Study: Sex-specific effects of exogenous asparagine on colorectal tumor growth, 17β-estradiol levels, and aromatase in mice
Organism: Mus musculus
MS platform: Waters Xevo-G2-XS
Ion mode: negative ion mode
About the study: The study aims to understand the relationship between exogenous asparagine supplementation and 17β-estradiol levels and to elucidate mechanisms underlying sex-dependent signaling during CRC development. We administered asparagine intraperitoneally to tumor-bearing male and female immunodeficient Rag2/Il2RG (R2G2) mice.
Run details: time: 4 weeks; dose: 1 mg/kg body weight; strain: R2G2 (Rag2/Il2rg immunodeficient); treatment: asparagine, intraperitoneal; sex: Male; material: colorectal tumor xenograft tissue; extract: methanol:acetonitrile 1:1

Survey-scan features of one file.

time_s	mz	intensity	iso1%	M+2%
45	960.736	8.1e3	70	-
45	208.026	8.1e3	-	-
45	978.754	7.2e3	63	-
45	1006.775	6.6e3	-	-
45	265.250	6.2e3	-	-
45	275.162	6.1e3	-	-
45	815.532	5.6e3	-	-
45	248.077	5.3e3	-	-
45	938.750	4.8e3	-	-
45	964.766	4.5e3	56	-
45	353.197	4.1e3	-	-
45	231.043	4.1e3	-	-
45	1028.764	3.1e3	-	-
45	672.490	3.0e3	-	-
45	1149.770	3.0e3	-	-
45	1030.776	2.9e3	-	-
45	724.505	1.1e4	-	-
45	440.226	1.1e4	-	-
45	674.506	1.1e4	-	-
45	213.076	1.0e4	-	-
45	980.761	9.9e3	62	-
45	217.027	9.6e3	-	-
45	270.212	8.4e3	-	-
45	813.526	8.3e3	-	-
45	835.513	6.9e3	-	-
45	259.038	5.7e3	-	-
45	954.751	5.7e3	-	-
45	952.733	4.8e3	-	-
45	982.773	4.7e3	-	-
45	892.614	3.9e3	-	-
45	848.559	3.5e3	-	-
45	134.005	1.1e4	-	-
45	270.215	8.5e3	-	-
45	809.546	8.4e3	47	-
45	879.603	8.3e3	-	-
45	829.589	5.8e3	-	-
45	206.950	5.4e3	-	-
45	398.289	5.3e3	-	-
45	207.137	4.7e3	-	-
45	323.259	4.5e3	-	-
45	229.179	4.2e3	-	-
45	164.035	3.4e3	-	-
45	653.513	6.8e3	-	-
45	883.531	6.4e3	-	-
45	251.163	5.1e3	-	-
45	201.149	3.1e3	-	-
45	859.530	3.0e3	-	-
46	707.484	9.6e3	-	-
46	267.195	8.7e3	-	-
46	690.503	6.1e3	-	-
46	143.106	4.8e3	-	-
46	206.011	3.9e3	-	-
46	233.154	2.4e3	-	-
46	234.075	1.2e4	-	-
46	870.697	1.2e4	50	-
46	712.482	1.1e4	71	-
46	723.976	1.1e4	-	-
46	129.054	9.2e3	-	-
46	173.117	7.8e3	-	-
46	726.999	7.7e3	-	-
46	711.474	7.5e3	76	-
46	828.652	7.4e3	-	-
46	853.655	6.2e3	-	-
46	271.037	5.8e3	-	-
46	842.665	5.4e3	-	-
46	737.994	4.4e3	-	-
46	739.003	4.3e3	-	-
46	849.571	4.1e3	-	-
46	840.653	4.0e3	-	-
46	1065.907	3.5e3	104	-
46	1092.925	3.4e3	-	-
46	701.994	3.2e3	-	-
46	812.694	2.9e3	-	-
46	736.980	2.7e3	-	-
46	687.477	2.3e3	-	-
46	698.969	2.1e3	-	-
47	952.779	6.6e3	-	-
47	734.531	6.4e3	-	-
47	1002.794	6.1e3	-	-
47	782.644	5.1e3	-	-
47	370.184	5.1e3	-	-
47	710.469	3.5e3	89	-
47	345.261	2.9e3	-	-
47	700.983	2.7e3	-	-
47	137.023	2.7e3	-	-
47	699.974	2.6e3	-	-
47	308.265	2.2e3	-	-
47	926.760	2.1e3	90	-
47	259.242	1.9e3	-	-
47	330.249	1.4e3	-	-
47	279.403	1.1e4	-	-
47	257.238	7.7e3	-	-
47	713.486	7.0e3	78	-
47	536.503	6.7e3	37	-
47	171.137	5.3e3	-	-
47	255.520	3.4e3	-	-
47	859.693	3.0e3	63	-
47	372.275	2.2e3	-	-
47	396.272	1.9e3	-	-
47	490.294	8.3e3	-	-
47	750.536	4.6e3	-	-
47	365.340	1.9e3	-	-
47	939.759	1.4e3	-	-
47	799.667	1.4e3	-	-
47	1037.780	1.3e3	-	-
47	152.000	1.2e3	-	-
47	397.258	1.1e3	-	-
48	201.111	8.4e3	-	-
48	225.183	7.5e3	-	-
48	728.551	6.5e3	-	-
48	792.575	2.7e3	-	-
48	704.556	2.6e3	43	-
48	349.234	2.5e3	-	-
48	538.517	1.8e3	-	-
48	557.453	1.8e3	-	-
48	965.768	1.6e3	-	-
48	239.161	1.6e3	-	-
48	581.453	1.5e3	-	-
48	76.969	1.4e3	-	-
48	987.755	1.2e3	-	-
48	224.173	1.1e3	-	-
48	764.574	4.8e3	50	-
48	648.627	4.0e3	-	-
48	694.634	4.0e3	-	-
48	646.609	4.0e3	52	-
48	323.218	3.3e3	-	-
48	873.698	2.4e3	-	-
48	806.588	2.3e3	-	-
48	559.469	1.8e3	-	-
48	332.265	1.4e3	-	-
48	154.945	1.4e3	-	-
48	974.804	1.4e3	77	-
48	931.789	1.1e3	-	-
48	1015.781	1.1e3	-	-
48	347.218	2.4e3	-	-
48	363.249	2.1e3	-	-
48	249.149	1.8e3	-	-
48	233.151	1.7e3	-	-
48	804.577	1.7e3	-	-
48	393.371	1.5e3	-	-
48	169.085	1.4e3	-	-
48	533.453	1.3e3	-	-
48	335.219	1.2e3	-	-
48	961.750	1.1e3	-	-
49	241.027	8.9e3	-	-
49	351.219	2.4e3	-	-
49	859.681	2.4e3	-	-
49	361.235	1.9e3	-	-
49	917.775	1.6e3	-	-
49	650.643	1.4e3	-	-
49	974.813	1.2e3	-	-
49	918.751	1.1e3	-	-
49	315.252	2.7e3	-	-
49	872.684	1.8e3	-	-
49	339.325	1.7e3	-	-
49	826.668	1.7e3	-	-
49	119.015	1.5e3	-	-
49	917.766	1.5e3	-	-
49	204.031	1.4e3	-	-
49	903.770	1.2e3	-	-
49	699.494	4.0e3	-	-
49	649.630	1.8e3	-	-
49	824.657	1.5e3	63	-
49	945.797	1.4e3	-	-
49	990.784	1.3e3	-	-
49	944.796	1.2e3	-	-
49	946.775	1.2e3	85	-
50	464.277	5.8e3	-	-
50	205.157	2.4e3	-	-
50	929.778	1.7e3	60	-
50	135.969	1.2e3	-	-
50	191.012	1.1e3	-	-
50	270.212	1.1e3	-	-
50	214.070	7.8e3	-	-
50	230.023	3.1e3	-	-
50	706.632	2.6e3	58	-
50	167.978	2.4e3	-	-
50	244.037	2.2e3	-	-
50	981.779	1.6e3	-	-
50	395.387	2.3e3	29	-
51	781.561	1.4e3	-	-
51	169.122	1.3e3	-	-
51	367.356	4.0e3	-	-
51	233.154	1.6e3	-	-
51	198.155	1.3e3	-	-
51	1009.753	1.2e3	-	-
51	121.970	1.1e3	-	-
51	804.569	1.5e3	-	-
51	236.103	1.5e3	-	-
51	818.503	5.8e3	-	-
51	1040.800	1.2e3	-	-
52	780.528	3.3e3	-	-
52	791.487	2.9e3	-	-
52	693.622	2.1e3	-	-
52	982.784	1.3e3	-	-
52	860.589	2.0e3	58	-
52	824.548	1.5e3	-	-
52	965.778	1.5e3	-	-
53	666.601	1.6e3	-	-
53	208.026	1.2e3	-	-
53	777.502	3.9e3	-	-
53	249.149	2.5e3	-	-
53	598.536	1.5e3	-	-
53	1037.775	1.5e3	-	-
54	776.510	7.6e3	-	-
54	694.631	5.2e3	48	-
54	725.492	2.8e3	-	-
54	767.485	1.4e3	-	-
54	756.559	1.2e3	-	-
54	802.567	2.7e3	-	-
54	867.506	1.7e3	-	-
54	417.234	1.4e3	-	-
55	692.616	4.4e3	-	-
55	726.504	2.8e3	-	-
55	257.235	2.0e3	-	-
55	984.738	1.3e3	-	-
55	1014.782	1.3e3	70	-
55	185.011	1.8e3	-	-
55	717.474	1.7e3	-	-
55	710.662	1.4e3	-	-
55	1009.748	1.2e3	-	-
55	776.530	7.3e3	-	-
55	987.756	1.1e3	-	-
56	140.984	2.6e3	-	-
56	966.784	1.1e3	-	-
56	244.037	1.8e3	-	-
56	228.204	1.3e3	-	-
56	756.547	1.3e3	-	-
56	743.487	4.5e3	-	-
56	729.542	2.5e3	75	-
56	724.478	2.1e3	-	-
56	80.916	3.7e3	-	-
56	708.647	3.1e3	-	-
56	78.918	2.2e3	-	-
56	241.071	1.5e3	-	-
56	966.772	1.2e3	-	-
57	737.511	2.8e3	-	-
57	806.580	1.2e3	-	-
57	596.524	3.8e3	-	-
57	764.544	2.7e3	-	-
57	758.566	1.1e3	-	-
58	284.264	4.7e3	-	-
58	583.512	2.7e3	-	-
58	725.500	2.3e3	-	-
58	724.484	2.3e3	-	-
58	986.750	1.5e3	-	-
58	285.203	1.4e3	-	-
58	790.523	1.2e3	-	-
58	130.063	1.1e3	-	-
59	403.259	3.9e3	-	-
59	1040.792	1.2e3	69	-
59	203.011	2.2e3	-	-
59	693.619	2.0e3	-	-
59	1011.759	1.9e3	-	-
59	758.578	1.2e3	-	-
60	696.646	2.2e3	-	-
60	597.526	1.7e3	-	-
60	765.548	1.5e3	-	-
60	265.040	1.4e3	-	-
60	629.511	1.2e3	-	-
60	680.616	1.2e3	-	-
60	584.522	2.4e3	-	-
60	673.489	2.0e3	-	-
60	709.650	1.7e3	-	-
60	965.776	1.4e3	-	-
60	892.645	1.3e3	-	-
60	237.110	1.1e3	-	-
60	650.642	1.1e3	-	-
60	710.657	1.4e3	-	-
60	1038.781	1.3e3	-	-
60	753.522	1.2e3	-	-
60	969.556	1.1e3	-	-
61	801.566	3.5e3	-	-
61	236.106	2.6e3	-	-
61	144.044	2.4e3	-	-
61	731.524	1.9e3	-	-
61	646.616	2.5e3	-	-
61	234.075	1.1e3	-	-
61	703.519	1.1e3	-	-
62	582.507	7.1e3	-	-
62	673.493	2.5e3	-	-
62	106.979	2.0e3	-	-
62	241.071	1.5e3	-	-
62	962.753	1.2e3	-	-
62	668.616	1.1e3	-	-
62	786.512	1.6e3	-	-
62	986.758	1.6e3	-	-
62	169.085	1.4e3	-	-
62	844.648	1.2e3	-	-
62	764.543	3.3e3	-	-
62	389.030	1.4e3	-	-
62	1037.777	1.3e3	-	-
63	284.264	4.5e3	-	-
63	115.075	2.0e3	-	-
63	215.993	1.9e3	-	-
63	841.629	1.6e3	63	-
63	402.247	1.2e3	-	-
63	989.778	1.1e3	-	-
63	843.643	1.9e3	-	-
63	241.068	1.7e3	-	-
63	197.010	2.7e3	-	-
63	221.151	2.6e3	-	-
63	411.013	5.5e3	16	-
64	236.103	3.0e3	-	-
64	244.037	1.3e3	-	-
64	790.535	1.6e3	-	-
64	653.522	1.1e3	-	-
64	818.506	2.2e3	-	-
64	862.603	1.4e3	51	-
64	755.546	1.4e3	-	-
64	248.077	1.2e3	-	-
65	764.539	3.2e3	-	-
65	712.492	2.7e3	-	-
65	673.495	2.4e3	-	-
65	968.550	2.0e3	61	-
65	723.489	1.9e3	-	-
65	280.232	3.6e3	-	-
65	891.634	3.1e3	58	-
65	675.496	1.8e3	-	-
65	266.031	1.4e3	-	-
65	145.049	1.6e3	-	-
65	962.757	1.3e3	-	-
65	787.510	1.2e3	-	-
66	150.021	5.4e3	-	-
66	762.529	4.9e3	57	-
66	213.313	3.8e3	-	-
66	311.167	3.4e3	-	-
66	892.651	1.5e3	-	-
66	902.603	1.1e3	-	-
66	1037.770	1.1e3	-	-
66	721.495	1.3e3	-	-
66	1038.778	1.2e3	-	-
66	244.033	1.2e3	-	-
66	98.023	7.6e3	-	-
66	430.051	4.1e3	-	-
66	241.071	1.7e3	-	-
66	243.040	1.2e3	-	-
67	449.091	1.7e3	-	-
67	966.534	1.3e3	-	-
67	781.552	1.1e3	-	-
67	265.143	4.0e3	-	-
67	822.534	2.0e3	-	-
67	248.077	1.5e3	-	-
67	914.634	1.2e3	-	-
67	1014.785	1.4e3	-	-
67	760.527	1.3e3	-	-
67	281.021	1.1e3	-	-
68	887.602	3.2e3	-	-
68	168.101	1.3e3	-	-
68	791.512	1.2e3	-	-
68	736.516	1.1e4	52	-
68	985.749	1.1e3	-	-
68	723.489	1.8e3	-	-
69	786.505	1.9e3	-	-
69	788.520	1.3e3	-	-
69	135.943	1.3e3	-	-
69	963.758	1.2e3	-	-
69	969.560	1.1e3	-	-
69	279.996	1.1e3	-	-
69	754.534	3.4e3	47	-
69	970.562	1.5e3	59	-
69	653.514	1.4e3	-	-
69	229.179	1.2e3	-	-
69	674.506	1.8e3	-	-
69	753.522	1.5e3	-	-
69	1010.746	1.4e3	-	-
70	751.512	2.8e3	-	-
70	243.193	2.2e3	-	-
70	781.545	1.1e3	-	-
70	190.027	7.1e3	-	-
70	728.522	6.9e3	-	-
70	726.505	4.3e3	-	-
70	780.529	2.7e3	-	-
70	272.228	1.9e3	-	-
70	790.525	1.6e3	-	-
70	710.662	1.3e3	-	-
70	952.743	1.2e3	-	-
70	824.558	1.1e3	-	-
70	889.623	5.3e3	-	-
70	752.519	2.8e3	-	-
70	942.533	2.4e3	56	-
70	666.606	1.2e3	-	-
70	1010.761	1.2e3	-	-
70	1030.780	1.2e3	-	-
70	1015.788	1.1e3	87	-
71	700.495	2.8e3	-	-
71	1011.757	1.5e3	-	-
71	234.075	1.5e3	-	-
71	627.497	6.7e3	43	-
71	417.240	5.1e3	-	-
71	715.491	1.6e3	-	-
71	1013.772	1.3e3	-	-
71	725.992	1.3e3	-	-
71	916.648	1.2e3	-	-
71	419.253	5.2e3	27	-
71	739.508	3.7e3	-	-
71	723.485	2.2e3	-	-
71	583.510	2.0e3	-	-
71	1005.767	1.9e3	-	-
71	245.138	1.4e3	-	-
